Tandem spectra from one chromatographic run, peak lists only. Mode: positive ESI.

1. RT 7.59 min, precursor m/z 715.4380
m/z (Th) | intensity
133.099 | 10.5
145.099 | 4.0
147.118 | 5.7
171.115 | 4.8
173.126 | 4.0
207.138 | 12.3
213.164 | 3.8
242.086 | 4.4
259.208 | 10.0
279.156 | 4.9
281.175 | 9.8
333.210 | 5.8
333.245 | 4.2
349.197 | 10.0
361.236 | 3.8
369.139 | 5.1
389.229 | 4.0
403.139 | 18.9
405.226 | 10.0
430.229 | 4.5
539.373 | 13.0
557.389 | 15.5
558.389 | 5.1
666.181 | 4.5
671.151 | 4.5
713.325 | 4.0
713.422 | 23.2
715.439 | 100.0

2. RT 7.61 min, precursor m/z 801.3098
m/z (Th) | intensity
145.099 | 3.7
153.131 | 3.5
253.143 | 3.6
292.200 | 4.5
335.266 | 3.8
337.143 | 13.6
361.242 | 3.6
383.100 | 3.5
397.092 | 4.4
401.120 | 5.3
402.126 | 5.9
411.074 | 13.3
419.134 | 5.5
425.101 | 4.0
426.094 | 4.2
441.117 | 62.6
442.123 | 3.7
487.202 | 3.5
527.360 | 3.5
529.412 | 3.7
603.163 | 8.3
639.415 | 4.0
641.433 | 6.1
643.463 | 3.6
755.265 | 5.3
766.184 | 4.5
799.302 | 4.5
801.312 | 100.0

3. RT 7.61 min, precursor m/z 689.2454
m/z (Th) | intensity
361.236 | 74.1
362.240 | 20.2
428.181 | 15.6
429.176 | 7.8
455.173 | 15.0
472.178 | 12.7
482.154 | 9.2
483.172 | 24.0
485.171 | 10.6
511.159 | 9.0
527.158 | 27.0
528.186 | 11.2
529.154 | 9.2
539.188 | 30.5
541.178 | 7.3
557.204 | 7.1
558.209 | 10.8
570.182 | 11.9
602.237 | 23.2
603.243 | 8.7
615.211 | 53.1
616.206 | 28.7
617.226 | 12.8
643.204 | 100.0
644.215 | 56.5
645.207 | 29.9
646.221 | 8.8
689.246 | 19.3

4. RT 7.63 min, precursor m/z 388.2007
m/z (Th) | intensity
79.053 | 7.5
91.037 | 4.0
119.085 | 8.6
133.098 | 5.6
147.117 | 4.4
158.996 | 14.0
171.032 | 4.4
225.076 | 4.1
245.085 | 5.5
263.096 | 19.1
281.107 | 23.2
281.172 | 9.1
294.149 | 3.5
299.119 | 36.8
300.124 | 7.8
315.162 | 9.5
333.175 | 16.8
349.140 | 8.5
351.188 | 12.4
352.187 | 4.7
371.187 | 3.4
379.195 | 100.0
379.698 | 47.7
380.192 | 8.8
380.695 | 5.8
381.190 | 3.5
386.130 | 4.1
388.204 | 3.4

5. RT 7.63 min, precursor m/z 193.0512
m/z (Th) | intensity
120.016 | 13.9
122.036 | 12.9
134.028 | 8.9
135.044 | 70.3
143.031 | 21.8
152.031 | 18.8
154.017 | 12.9
161.036 | 33.7
165.056 | 8.9
168.055 | 28.7
170.041 | 28.2
170.974 | 21.3
171.080 | 17.8
175.053 | 15.8
177.091 | 9.9
182.028 | 16.3
182.060 | 35.2
187.056 | 22.8
190.064 | 7.4
193.051 | 100.0

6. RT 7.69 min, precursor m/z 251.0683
m/z (Th) | intensity
121.101 | 12.0
123.043 | 7.8
128.955 | 7.5
136.931 | 18.4
155.145 | 5.6
163.146 | 12.9
166.094 | 10.6
178.787 | 3.4
182.983 | 8.9
185.009 | 3.6
189.124 | 9.5
190.940 | 9.8
191.110 | 8.9
195.063 | 17.3
201.015 | 4.5
210.060 | 12.3
215.142 | 8.9
216.124 | 11.2
221.161 | 12.0
228.091 | 7.0
232.110 | 13.1
232.965 | 8.9
251.068 | 100.0

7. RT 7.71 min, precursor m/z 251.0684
m/z (Th) | intensity
95.084 | 11.0
96.936 | 4.4
132.960 | 9.4
135.041 | 9.4
137.095 | 8.9
149.021 | 3.4
163.068 | 7.8
168.990 | 11.0
184.989 | 6.8
191.140 | 8.6
193.040 | 6.3
193.116 | 7.3
207.098 | 9.9
209.083 | 4.7
211.137 | 7.6
222.088 | 7.8
230.087 | 5.0
249.178 | 7.8
251.068 | 100.0

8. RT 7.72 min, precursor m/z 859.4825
m/z (Th) | intensity
85.030 | 2.6
86.095 | 3.6
109.104 | 4.1
171.116 | 2.7
201.078 | 2.8
239.168 | 3.0
243.167 | 2.5
253.157 | 2.3
257.191 | 2.5
266.108 | 2.4
349.168 | 2.3
425.341 | 2.8
438.236 | 2.4
501.385 | 2.5
517.391 | 10.0
518.401 | 3.1
535.270 | 3.7
549.271 | 11.4
551.286 | 5.7
552.286 | 4.4
553.303 | 3.5
597.238 | 4.4
763.423 | 2.5
785.391 | 2.3
800.365 | 2.5
856.445 | 3.8
857.471 | 11.2
859.479 | 100.0

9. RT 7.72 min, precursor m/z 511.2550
m/z (Th) | intensity
125.024 | 9.0
128.104 | 7.9
145.051 | 12.5
170.997 | 7.7
184.071 | 9.9
195.060 | 8.1
228.060 | 7.7
251.069 | 65.3
265.056 | 9.3
265.084 | 18.0
269.079 | 15.0
273.181 | 8.8
274.128 | 9.2
281.081 | 100.0
282.085 | 10.4
283.092 | 8.5
297.119 | 13.0
299.090 | 10.9
303.050 | 7.9
315.160 | 9.3
395.188 | 20.6
454.114 | 8.3
502.250 | 46.7
502.752 | 27.1
503.268 | 11.1
508.181 | 33.4
509.263 | 11.3
511.255 | 32.6

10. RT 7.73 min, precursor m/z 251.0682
m/z (Th) | intensity
109.103 | 14.8
117.001 | 13.1
119.086 | 19.1
120.049 | 10.6
123.047 | 10.6
123.118 | 12.3
125.064 | 22.0
137.062 | 13.1
147.116 | 15.7
169.983 | 11.9
181.045 | 13.6
195.102 | 10.6
209.036 | 14.0
210.023 | 15.3
216.987 | 11.0
221.142 | 17.4
223.197 | 12.7
251.069 | 100.0

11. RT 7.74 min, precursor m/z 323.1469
m/z (Th) | intensity
110.034 | 3.0
117.065 | 3.9
138.093 | 3.2
145.072 | 4.2
147.041 | 3.5
164.147 | 3.0
205.046 | 3.9
239.068 | 6.4
239.084 | 5.7
241.047 | 3.8
245.112 | 3.0
246.131 | 3.0
253.078 | 8.0
254.062 | 3.2
255.063 | 5.1
261.226 | 4.2
267.100 | 3.9
268.051 | 4.2
279.155 | 3.1
281.079 | 24.7
282.092 | 6.8
287.246 | 3.4
297.103 | 4.2
299.090 | 10.0
301.956 | 3.0
308.165 | 3.4
321.138 | 4.2
323.148 | 100.0

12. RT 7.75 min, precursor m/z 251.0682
m/z (Th) | intensity
107.085 | 8.5
109.103 | 4.8
113.064 | 8.7
123.044 | 2.4
133.096 | 4.0
136.928 | 6.8
137.056 | 6.8
139.005 | 7.2
147.019 | 7.0
187.041 | 6.0
208.122 | 2.4
229.075 | 8.3
241.144 | 8.3
251.068 | 100.0

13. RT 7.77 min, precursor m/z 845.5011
m/z (Th) | intensity
131.083 | 6.4
147.049 | 5.3
234.911 | 3.9
298.793 | 3.5
307.190 | 3.6
315.100 | 5.5
332.089 | 4.2
333.201 | 7.6
335.265 | 5.8
336.263 | 5.5
422.112 | 3.6
441.115 | 6.1
447.258 | 3.5
529.385 | 6.4
535.289 | 13.4
537.292 | 3.8
551.289 | 16.0
552.287 | 7.6
585.231 | 4.1
613.222 | 4.4
626.463 | 6.5
668.479 | 3.9
808.002 | 3.6
841.467 | 17.9
842.307 | 4.4
842.486 | 15.9
843.482 | 7.1
845.500 | 100.0

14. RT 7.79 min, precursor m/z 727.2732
m/z (Th) | intensity
116.075 | 12.6
131.093 | 12.6
158.094 | 10.9
163.029 | 9.2
187.224 | 12.3
203.177 | 11.4
229.082 | 13.3
249.080 | 13.5
253.101 | 11.6
259.086 | 10.9
272.204 | 9.7
291.816 | 14.2
331.162 | 9.0
337.143 | 22.0
349.167 | 20.6
361.050 | 15.2
366.127 | 10.2
388.104 | 9.5
405.148 | 10.0
473.207 | 23.5
516.173 | 9.0
518.122 | 10.0
576.164 | 9.2
706.681 | 10.0
709.405 | 9.5
723.398 | 10.4
725.406 | 22.3
727.276 | 100.0

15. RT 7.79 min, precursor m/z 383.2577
m/z (Th) | intensity
103.007 | 20.8
119.090 | 30.6
129.007 | 21.8
133.103 | 74.6
147.082 | 37.5
157.103 | 48.6
165.101 | 25.0
173.096 | 25.5
177.093 | 24.1
203.142 | 56.0
215.072 | 24.1
221.155 | 90.3
222.073 | 25.0
229.052 | 29.2
229.088 | 29.2
243.102 | 21.3
248.118 | 24.5
257.081 | 100.0
271.095 | 24.5
275.074 | 23.6
299.185 | 21.3
313.144 | 95.8
314.153 | 38.9
365.250 | 33.8
371.100 | 25.0
373.106 | 46.3
381.188 | 29.2
383.253 | 74.6

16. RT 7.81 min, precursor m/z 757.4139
m/z (Th) | intensity
105.075 | 4.7
119.086 | 3.8
148.995 | 3.7
163.071 | 3.7
177.030 | 3.6
207.066 | 4.5
217.162 | 4.3
229.089 | 4.3
275.205 | 5.5
291.118 | 3.9
299.869 | 4.2
352.096 | 3.8
401.107 | 6.3
429.055 | 3.8
455.071 | 3.9
465.212 | 12.0
466.206 | 6.0
485.031 | 5.3
486.217 | 4.7
490.360 | 5.1
499.259 | 3.8
504.732 | 5.0
510.316 | 3.8
533.271 | 4.7
553.162 | 4.2
629.474 | 4.9
755.451 | 5.6
757.415 | 100.0

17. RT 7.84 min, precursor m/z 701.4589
m/z (Th) | intensity
121.099 | 3.3
135.116 | 2.6
227.069 | 3.1
261.229 | 2.5
289.213 | 2.3
307.187 | 2.2
333.251 | 2.7
334.077 | 2.5
351.218 | 18.9
352.215 | 3.9
373.227 | 3.2
407.234 | 6.8
408.239 | 2.9
420.235 | 2.3
467.209 | 2.4
475.312 | 2.4
484.155 | 2.4
504.773 | 2.3
573.489 | 4.0
575.509 | 2.6
631.377 | 2.5
656.144 | 2.5
667.424 | 2.3
682.485 | 2.9
684.473 | 2.3
698.423 | 5.6
699.442 | 36.3
701.459 | 100.0

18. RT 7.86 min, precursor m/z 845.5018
m/z (Th) | intensity
109.033 | 0.8
119.091 | 0.8
275.198 | 1.1
301.087 | 1.0
308.092 | 0.8
333.175 | 1.6
333.201 | 1.8
335.264 | 0.9
441.115 | 0.9
465.209 | 1.7
499.428 | 0.8
504.258 | 1.5
504.763 | 1.1
535.286 | 6.7
536.288 | 2.5
551.284 | 7.2
552.287 | 1.4
553.292 | 0.9
623.303 | 0.9
626.450 | 0.9
668.482 | 1.0
759.426 | 2.1
776.429 | 0.9
841.469 | 3.2
842.481 | 2.6
842.981 | 0.8
843.482 | 2.1
845.502 | 100.0

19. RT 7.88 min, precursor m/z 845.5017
m/z (Th) | intensity
119.084 | 1.3
131.086 | 1.6
145.050 | 1.3
170.998 | 1.6
185.040 | 1.1
315.108 | 1.2
316.235 | 1.5
333.171 | 1.5
333.199 | 1.8
335.183 | 1.2
486.251 | 1.9
504.265 | 1.4
504.764 | 1.8
535.285 | 11.2
536.285 | 3.6
549.280 | 1.3
551.276 | 8.9
552.289 | 4.3
626.480 | 1.3
683.441 | 1.2
759.432 | 1.9
760.453 | 1.1
775.427 | 1.8
841.456 | 1.7
842.483 | 2.8
842.985 | 1.4
843.486 | 10.5
845.502 | 100.0

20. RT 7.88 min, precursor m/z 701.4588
m/z (Th) | intensity
133.094 | 1.4
135.118 | 1.6
151.076 | 1.9
211.065 | 1.4
303.165 | 2.0
313.275 | 1.6
317.205 | 5.1
351.176 | 1.7
351.212 | 7.3
352.220 | 3.4
359.074 | 2.4
371.106 | 5.4
372.113 | 1.3
374.252 | 1.6
389.134 | 1.4
407.239 | 6.6
441.113 | 1.5
557.801 | 1.3
573.494 | 3.9
575.518 | 1.9
640.148 | 1.3
658.803 | 1.5
684.464 | 1.4
686.407 | 1.4
697.430 | 1.6
698.437 | 4.8
699.446 | 10.0
701.461 | 100.0

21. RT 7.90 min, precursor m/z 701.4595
m/z (Th) | intensity
211.056 | 2.1
223.063 | 1.9
265.069 | 1.8
317.207 | 3.6
325.073 | 2.2
333.231 | 2.8
349.137 | 2.2
351.213 | 14.7
352.218 | 5.2
359.077 | 2.3
366.205 | 1.8
371.074 | 1.8
371.111 | 8.0
373.233 | 4.5
375.217 | 5.1
375.251 | 1.7
376.217 | 3.7
380.179 | 1.9
383.175 | 1.8
389.131 | 3.6
407.239 | 15.5
408.248 | 2.3
573.483 | 3.2
574.492 | 2.4
576.514 | 1.8
698.433 | 7.2
699.445 | 12.8
701.460 | 100.0

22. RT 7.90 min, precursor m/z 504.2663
m/z (Th) | intensity
121.103 | 11.9
135.119 | 19.0
229.089 | 19.6
229.143 | 14.1
230.150 | 11.7
251.071 | 26.4
259.208 | 16.1
260.108 | 13.5
265.082 | 15.1
275.136 | 16.1
280.093 | 10.5
281.080 | 40.1
299.090 | 10.5
315.157 | 18.5
333.174 | 23.6
356.148 | 11.5
373.155 | 11.3
387.697 | 17.7
398.221 | 11.9
453.203 | 11.1
453.734 | 13.5
484.340 | 14.1
484.378 | 15.1
486.259 | 100.0
486.757 | 46.0
488.302 | 14.1
495.259 | 17.1
501.270 | 15.7

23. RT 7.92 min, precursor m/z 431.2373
m/z (Th) | intensity
91.043 | 9.9
93.072 | 11.5
173.138 | 11.1
251.090 | 9.3
269.103 | 12.4
276.125 | 16.5
277.211 | 9.5
303.120 | 17.3
314.173 | 11.5
315.113 | 11.1
321.131 | 9.7
349.169 | 29.7
350.164 | 12.8
353.194 | 10.5
366.182 | 10.3
367.170 | 24.5
369.250 | 10.9
373.193 | 11.8
373.694 | 9.3
381.695 | 14.0
412.699 | 9.3
413.227 | 27.0
422.231 | 100.0
423.734 | 10.9
429.210 | 13.0
429.268 | 13.4
429.302 | 10.5
431.235 | 34.2

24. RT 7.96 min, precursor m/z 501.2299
m/z (Th) | intensity
118.922 | 8.7
136.931 | 9.1
152.122 | 8.2
161.132 | 8.5
164.962 | 69.9
165.094 | 9.0
182.975 | 9.0
196.953 | 7.9
200.986 | 11.7
218.997 | 13.5
229.083 | 9.9
239.002 | 17.8
257.012 | 14.9
259.100 | 15.4
264.029 | 7.9
281.078 | 10.3
319.198 | 15.4
333.202 | 7.7
337.204 | 44.2
338.205 | 19.4
433.195 | 8.0
441.213 | 11.2
445.199 | 8.8
473.191 | 24.8
474.211 | 8.3
481.252 | 10.7
499.343 | 10.6
501.228 | 100.0

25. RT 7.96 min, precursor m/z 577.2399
m/z (Th) | intensity
116.073 | 7.5
134.104 | 3.0
165.053 | 3.6
170.979 | 5.9
233.803 | 3.1
271.061 | 5.4
281.087 | 2.7
314.148 | 3.1
319.220 | 4.8
322.159 | 2.6
328.158 | 2.8
330.168 | 2.6
331.231 | 2.6
337.204 | 3.9
345.244 | 2.7
349.144 | 9.5
411.073 | 3.1
423.104 | 2.8
441.117 | 6.1
501.169 | 3.2
507.202 | 4.3
507.250 | 10.9
508.250 | 4.4
537.252 | 12.8
538.254 | 11.0
547.189 | 4.6
575.518 | 3.2
577.241 | 100.0

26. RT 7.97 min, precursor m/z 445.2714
m/z (Th) | intensity
79.056 | 3.8
82.072 | 3.8
98.983 | 17.6
99.083 | 5.2
113.066 | 4.3
117.068 | 6.6
139.074 | 4.3
143.058 | 4.2
155.010 | 38.1
165.090 | 3.8
181.083 | 3.9
183.042 | 100.0
184.041 | 5.6
187.041 | 5.2
221.192 | 4.7
233.188 | 3.8
255.085 | 3.9
259.090 | 4.1
263.227 | 3.7
265.087 | 3.8
298.073 | 6.6
301.095 | 4.8
305.009 | 4.5
310.065 | 3.8
332.161 | 4.6
339.227 | 3.8
443.230 | 6.0
443.362 | 4.8

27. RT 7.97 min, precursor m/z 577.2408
m/z (Th) | intensity
116.070 | 4.8
117.066 | 3.6
165.053 | 3.2
243.092 | 3.1
250.137 | 2.7
258.163 | 2.9
265.171 | 2.8
271.060 | 8.6
289.177 | 2.7
324.892 | 2.8
335.264 | 2.8
337.280 | 3.5
349.143 | 18.7
423.102 | 3.4
431.119 | 3.1
438.133 | 4.3
453.152 | 2.9
476.224 | 3.1
493.146 | 2.7
507.244 | 14.4
508.259 | 3.9
537.250 | 30.7
538.258 | 6.9
539.248 | 3.1
547.195 | 3.8
559.220 | 3.4
575.225 | 2.9
577.242 | 100.0

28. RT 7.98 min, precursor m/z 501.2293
m/z (Th) | intensity
118.921 | 6.1
125.096 | 5.5
133.085 | 7.1
136.930 | 8.2
154.942 | 6.6
164.961 | 22.4
182.975 | 16.1
200.984 | 27.0
208.039 | 6.6
210.961 | 6.8
212.977 | 6.3
214.109 | 5.7
218.997 | 9.2
239.000 | 11.1
257.010 | 11.3
259.100 | 15.7
319.197 | 21.1
335.185 | 6.8
337.203 | 16.7
338.207 | 7.2
349.174 | 6.6
390.097 | 6.3
445.206 | 6.7
473.197 | 21.1
474.201 | 14.9
484.228 | 7.5
499.333 | 8.0
501.228 | 100.0

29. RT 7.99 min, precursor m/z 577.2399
m/z (Th) | intensity
116.070 | 5.4
165.053 | 5.5
175.118 | 6.3
201.054 | 4.8
251.063 | 3.7
271.064 | 4.5
272.057 | 3.9
333.275 | 5.0
345.238 | 4.4
349.141 | 17.1
397.092 | 6.0
413.123 | 4.4
441.107 | 5.1
453.157 | 3.9
501.227 | 4.1
507.206 | 6.9
507.245 | 11.8
512.203 | 3.7
522.225 | 3.8
537.246 | 19.8
538.253 | 7.8
539.249 | 7.5
547.189 | 4.4
547.218 | 5.5
574.311 | 8.2
575.236 | 12.5
575.316 | 4.8
577.241 | 100.0

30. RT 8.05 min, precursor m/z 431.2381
m/z (Th) | intensity
121.100 | 20.2
158.997 | 38.8
229.087 | 15.6
231.213 | 15.8
251.093 | 24.6
259.201 | 26.3
269.105 | 33.1
277.217 | 24.6
284.128 | 31.6
285.098 | 19.1
315.168 | 26.1
331.157 | 22.6
333.170 | 47.1
349.167 | 48.2
350.173 | 21.7
351.178 | 30.3
366.189 | 22.6
367.185 | 32.4
368.185 | 16.0
373.198 | 66.0
373.701 | 37.7
381.192 | 41.5
382.203 | 23.9
422.231 | 100.0
422.737 | 78.3
423.230 | 35.3
429.175 | 25.9
431.239 | 27.2

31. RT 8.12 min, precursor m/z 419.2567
m/z (Th) | intensity
97.102 | 2.9
98.101 | 3.3
98.985 | 5.8
125.029 | 2.2
127.022 | 4.1
131.071 | 2.3
133.101 | 2.1
155.010 | 34.1
157.100 | 2.1
171.112 | 2.1
182.987 | 2.8
183.043 | 100.0
229.085 | 2.6
235.071 | 3.0
237.221 | 8.2
238.226 | 3.6
243.211 | 2.4
275.052 | 2.3
289.101 | 2.7
309.117 | 2.2
327.227 | 2.4
329.128 | 2.2
340.047 | 2.5
357.181 | 3.1
368.225 | 2.3
371.085 | 3.2
379.061 | 2.4
401.125 | 9.3

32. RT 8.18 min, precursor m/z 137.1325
m/z (Th) | intensity
81.070 | 84.0
95.077 | 12.1
108.052 | 8.2
137.134 | 100.0

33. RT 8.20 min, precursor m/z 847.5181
m/z (Th) | intensity
135.083 | 0.9
135.119 | 0.7
145.100 | 0.8
159.117 | 1.2
221.148 | 0.7
243.085 | 1.0
259.095 | 0.7
335.257 | 0.9
336.260 | 0.8
349.166 | 0.8
351.214 | 2.1
374.200 | 0.7
432.259 | 0.8
519.296 | 8.5
520.297 | 1.8
530.396 | 1.2
533.277 | 1.9
551.291 | 1.3
552.284 | 0.9
569.289 | 3.3
668.498 | 0.8
797.882 | 0.7
843.415 | 1.4
843.485 | 21.3
844.490 | 19.2
844.998 | 1.1
845.498 | 11.6
847.517 | 100.0

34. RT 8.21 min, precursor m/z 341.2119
m/z (Th) | intensity
123.046 | 5.7
128.046 | 12.5
131.001 | 6.4
135.079 | 7.4
137.026 | 6.2
141.049 | 7.0
173.022 | 14.8
190.170 | 5.1
191.034 | 7.4
207.055 | 6.0
208.099 | 5.5
209.086 | 7.4
211.058 | 5.1
220.180 | 7.4
233.069 | 5.3
255.124 | 8.2
256.114 | 6.6
259.061 | 5.8
259.160 | 9.6
265.208 | 8.6
281.073 | 5.7
283.265 | 7.2
296.094 | 6.8
305.275 | 7.0
310.173 | 6.2
332.088 | 7.0
339.135 | 8.4
341.215 | 100.0

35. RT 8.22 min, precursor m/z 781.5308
m/z (Th) | intensity
79.053 | 1.0
89.061 | 0.6
125.100 | 0.6
130.085 | 0.6
175.117 | 0.6
200.105 | 0.5
255.127 | 0.8
269.181 | 0.6
271.049 | 0.6
281.088 | 0.7
303.015 | 0.5
314.132 | 0.6
332.158 | 0.6
335.191 | 0.6
336.187 | 1.1
371.189 | 0.7
440.113 | 0.7
485.251 | 0.8
493.270 | 0.5
502.288 | 0.9
523.456 | 0.6
623.415 | 0.7
735.052 | 0.6
777.576 | 1.1
778.567 | 1.0
778.628 | 0.6
779.258 | 1.0
781.530 | 100.0

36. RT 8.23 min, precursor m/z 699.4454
m/z (Th) | intensity
93.069 | 3.5
97.104 | 3.0
133.100 | 4.2
263.128 | 3.2
312.109 | 2.9
331.190 | 19.5
333.170 | 4.6
333.207 | 27.6
334.211 | 3.4
349.202 | 9.2
351.216 | 4.3
387.222 | 7.9
388.224 | 4.4
389.234 | 8.2
390.228 | 3.9
405.226 | 5.2
425.262 | 2.9
441.119 | 3.0
510.189 | 2.8
573.487 | 12.6
574.495 | 4.6
575.508 | 7.0
613.375 | 4.3
695.486 | 5.7
696.406 | 4.8
696.481 | 4.6
697.432 | 100.0
699.446 | 95.1

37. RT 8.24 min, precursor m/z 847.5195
m/z (Th) | intensity
145.050 | 0.9
151.113 | 0.7
243.085 | 2.1
335.262 | 0.9
351.211 | 2.1
352.215 | 1.1
367.181 | 2.7
385.181 | 0.7
432.247 | 0.7
437.723 | 0.8
511.753 | 0.7
519.294 | 6.7
520.297 | 2.1
521.299 | 0.7
529.391 | 1.5
531.404 | 0.7
533.274 | 0.7
551.286 | 0.9
569.293 | 3.5
570.300 | 1.0
593.236 | 0.7
781.527 | 0.8
808.011 | 0.7
843.487 | 14.1
844.491 | 12.1
845.004 | 2.9
845.502 | 12.1
847.519 | 100.0

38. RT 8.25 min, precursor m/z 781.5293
m/z (Th) | intensity
79.053 | 1.3
81.070 | 2.2
93.072 | 2.0
125.100 | 1.7
131.090 | 1.5
165.053 | 1.3
174.958 | 1.8
184.081 | 1.5
211.150 | 1.3
283.138 | 1.5
322.182 | 1.8
334.049 | 1.4
432.253 | 2.4
432.745 | 1.3
455.232 | 2.6
525.362 | 1.5
539.378 | 1.3
562.257 | 1.7
588.335 | 1.5
594.667 | 1.3
605.147 | 1.8
623.437 | 1.7
641.439 | 1.7
692.727 | 1.4
777.434 | 2.4
777.568 | 2.2
778.454 | 1.7
781.529 | 100.0

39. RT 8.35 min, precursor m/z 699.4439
m/z (Th) | intensity
81.035 | 1.8
135.081 | 1.6
147.118 | 1.6
279.160 | 1.5
299.115 | 1.6
313.272 | 1.8
331.188 | 6.9
333.205 | 18.7
335.256 | 1.6
349.196 | 4.5
359.211 | 2.5
384.191 | 2.0
387.216 | 5.0
389.230 | 15.8
390.238 | 3.3
405.230 | 1.8
461.226 | 3.3
502.778 | 1.6
541.414 | 1.6
573.489 | 5.4
574.485 | 1.4
575.504 | 4.5
601.360 | 1.5
613.360 | 1.4
696.415 | 1.9
697.341 | 6.9
697.429 | 76.1
699.446 | 100.0

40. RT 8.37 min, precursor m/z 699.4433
m/z (Th) | intensity
81.071 | 3.7
95.086 | 2.8
109.102 | 2.9
129.057 | 3.8
147.116 | 4.1
221.110 | 2.4
261.219 | 2.8
313.268 | 3.5
331.182 | 7.2
333.206 | 17.8
334.219 | 4.3
335.264 | 6.5
349.199 | 7.9
349.240 | 2.8
360.220 | 4.7
362.232 | 3.4
387.212 | 9.1
389.226 | 7.5
390.231 | 4.9
405.228 | 6.1
461.229 | 5.2
541.384 | 6.3
573.489 | 6.2
574.487 | 4.3
575.500 | 6.0
696.405 | 2.5
697.428 | 62.2
699.446 | 100.0

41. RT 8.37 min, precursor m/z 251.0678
m/z (Th) | intensity
84.960 | 9.2
110.067 | 9.9
133.102 | 13.3
154.939 | 9.2
166.082 | 12.6
206.924 | 5.8
218.024 | 10.2
225.092 | 7.8
239.083 | 12.3
240.108 | 14.3
249.111 | 9.2
251.069 | 100.0

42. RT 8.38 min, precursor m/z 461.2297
m/z (Th) | intensity
127.014 | 17.5
137.059 | 18.6
147.056 | 14.5
153.124 | 13.6
159.118 | 23.4
174.063 | 12.4
177.061 | 16.3
177.131 | 17.7
183.041 | 17.5
187.121 | 15.4
199.064 | 23.4
215.180 | 19.5
228.055 | 15.1
245.090 | 20.1
263.092 | 40.8
281.102 | 21.9
282.110 | 26.6
299.117 | 52.3
317.176 | 32.8
322.120 | 63.9
322.318 | 13.0
331.124 | 52.3
335.259 | 20.7
337.275 | 29.0
350.149 | 13.0
446.290 | 13.6
459.251 | 70.4
461.227 | 100.0

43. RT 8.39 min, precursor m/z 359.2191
m/z (Th) | intensity
82.073 | 4.8
106.087 | 4.8
135.084 | 8.4
169.022 | 5.2
172.075 | 8.9
173.136 | 5.1
191.082 | 4.9
223.067 | 5.7
229.087 | 9.6
235.136 | 5.5
243.091 | 6.5
247.098 | 5.8
251.069 | 4.9
252.135 | 5.1
279.234 | 6.1
285.042 | 6.4
285.098 | 5.2
287.131 | 4.8
289.116 | 6.5
303.055 | 4.8
307.118 | 6.2
309.166 | 4.8
316.679 | 5.1
317.163 | 6.4
318.753 | 7.7
328.027 | 4.8
336.122 | 7.1
359.223 | 100.0

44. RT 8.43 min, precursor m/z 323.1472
m/z (Th) | intensity
121.024 | 4.9
121.116 | 4.9
141.071 | 4.9
142.077 | 4.8
151.108 | 5.3
153.129 | 7.2
155.107 | 8.1
179.084 | 5.5
197.092 | 5.5
197.155 | 4.8
198.067 | 11.1
199.019 | 5.8
203.036 | 5.8
211.062 | 9.9
213.047 | 5.5
217.046 | 5.5
225.049 | 7.9
239.070 | 10.9
255.058 | 6.9
260.089 | 5.5
266.098 | 5.6
281.078 | 23.4
285.113 | 10.2
290.081 | 6.5
297.108 | 6.5
299.127 | 6.2
321.240 | 21.8
323.147 | 100.0

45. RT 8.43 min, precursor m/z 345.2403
m/z (Th) | intensity
81.030 | 21.1
109.103 | 7.8
121.061 | 14.1
125.057 | 29.3
128.064 | 12.0
138.063 | 5.0
163.040 | 13.2
200.153 | 14.9
202.104 | 9.5
211.109 | 13.2
240.095 | 12.4
242.154 | 5.4
243.170 | 37.2
244.173 | 29.8
257.122 | 16.9
262.193 | 10.7
271.121 | 14.5
287.159 | 13.2
293.218 | 10.3
297.290 | 7.4
300.102 | 8.7
303.251 | 19.4
309.292 | 12.4
329.140 | 8.3
339.058 | 9.5
343.175 | 10.7
343.229 | 79.3
345.237 | 100.0

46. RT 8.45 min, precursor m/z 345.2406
m/z (Th) | intensity
81.033 | 7.3
81.074 | 7.5
90.927 | 4.9
107.083 | 7.8
118.943 | 7.1
127.074 | 5.8
132.060 | 12.9
138.067 | 8.3
143.085 | 8.0
147.045 | 8.3
149.022 | 16.1
163.078 | 6.1
176.990 | 4.4
177.007 | 6.8
181.091 | 11.7
191.033 | 6.3
199.144 | 5.8
201.057 | 6.8
214.054 | 7.3
231.125 | 7.8
243.189 | 8.5
270.697 | 5.8
276.136 | 6.3
299.202 | 10.2
343.142 | 9.0
343.184 | 8.5
343.216 | 5.4
345.243 | 100.0

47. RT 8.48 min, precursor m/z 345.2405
m/z (Th) | intensity
81.067 | 9.9
84.961 | 6.3
97.029 | 6.9
104.072 | 6.1
107.082 | 5.3
121.104 | 12.6
123.001 | 5.5
123.039 | 6.5
143.093 | 9.7
158.112 | 9.2
163.036 | 6.9
175.003 | 6.1
190.970 | 5.5
191.004 | 6.5
194.995 | 5.9
201.135 | 8.6
213.053 | 5.0
217.081 | 8.6
219.116 | 6.5
229.085 | 6.5
243.171 | 14.3
261.256 | 6.1
305.266 | 6.3
317.067 | 13.2
327.200 | 9.5
335.995 | 5.7
343.237 | 5.0
345.242 | 100.0

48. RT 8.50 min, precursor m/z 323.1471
m/z (Th) | intensity
105.068 | 4.5
139.039 | 3.4
147.014 | 5.4
154.993 | 3.9
169.063 | 2.9
177.041 | 3.2
189.126 | 3.3
191.068 | 4.8
209.079 | 4.1
239.071 | 8.7
253.089 | 4.3
254.307 | 2.9
255.066 | 3.9
265.089 | 3.9
271.095 | 4.1
281.003 | 3.6
281.081 | 33.7
281.246 | 3.3
289.026 | 3.5
289.254 | 3.3
297.107 | 4.1
299.093 | 3.7
303.062 | 3.2
308.268 | 3.9
320.150 | 5.6
321.058 | 4.0
321.233 | 5.1
323.147 | 100.0

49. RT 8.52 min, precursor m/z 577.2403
m/z (Th) | intensity
180.080 | 36.8
208.050 | 15.0
236.146 | 22.1
264.136 | 19.4
271.066 | 43.5
284.163 | 22.1
291.199 | 16.5
296.167 | 80.0
297.181 | 31.2
332.215 | 15.9
345.248 | 39.7
346.242 | 60.3
349.136 | 52.6
398.092 | 28.8
411.059 | 22.9
412.096 | 17.9
418.154 | 14.1
423.231 | 16.8
426.101 | 16.5
441.120 | 82.7
442.124 | 64.1
459.124 | 20.0
492.784 | 14.7
497.726 | 15.0
559.347 | 15.0
565.209 | 18.5
575.397 | 29.7
577.246 | 100.0

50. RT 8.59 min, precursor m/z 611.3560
m/z (Th) | intensity
80.947 | 2.9
135.074 | 2.8
186.139 | 3.7
195.135 | 4.0
225.158 | 3.8
303.048 | 3.2
303.151 | 4.8
317.177 | 5.6
319.181 | 2.7
323.128 | 2.7
331.193 | 5.4
350.143 | 9.8
356.187 | 3.4
370.211 | 3.6
386.892 | 3.0
387.216 | 9.2
403.081 | 4.0
404.777 | 3.3
422.227 | 3.3
451.105 | 2.8
519.821 | 3.7
534.208 | 3.0
542.277 | 2.9
608.277 | 3.2
609.268 | 5.8
609.339 | 49.8
609.454 | 7.8
611.357 | 100.0

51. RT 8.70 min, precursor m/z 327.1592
m/z (Th) | intensity
145.057 | 3.9
183.081 | 13.5
197.102 | 3.9
211.077 | 7.9
213.052 | 3.9
217.059 | 3.7
224.046 | 4.1
225.093 | 3.8
229.088 | 3.2
239.071 | 34.3
240.077 | 5.9
241.052 | 7.3
241.083 | 3.5
242.056 | 3.4
242.095 | 3.4
243.069 | 4.0
244.072 | 4.3
253.087 | 6.1
255.061 | 6.2
259.099 | 7.2
269.116 | 5.6
271.094 | 18.1
279.101 | 3.7
285.113 | 6.0
297.113 | 19.2
325.151 | 6.6
325.238 | 5.8
327.161 | 100.0

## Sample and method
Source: Citrus sinensis
Acquired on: maXis 4G
Preparation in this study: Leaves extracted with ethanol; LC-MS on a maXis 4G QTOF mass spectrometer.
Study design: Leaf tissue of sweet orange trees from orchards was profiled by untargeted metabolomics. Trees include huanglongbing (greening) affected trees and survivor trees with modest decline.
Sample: method: maXis 4G LC-MS; extract: ethanol; material: leaf
Data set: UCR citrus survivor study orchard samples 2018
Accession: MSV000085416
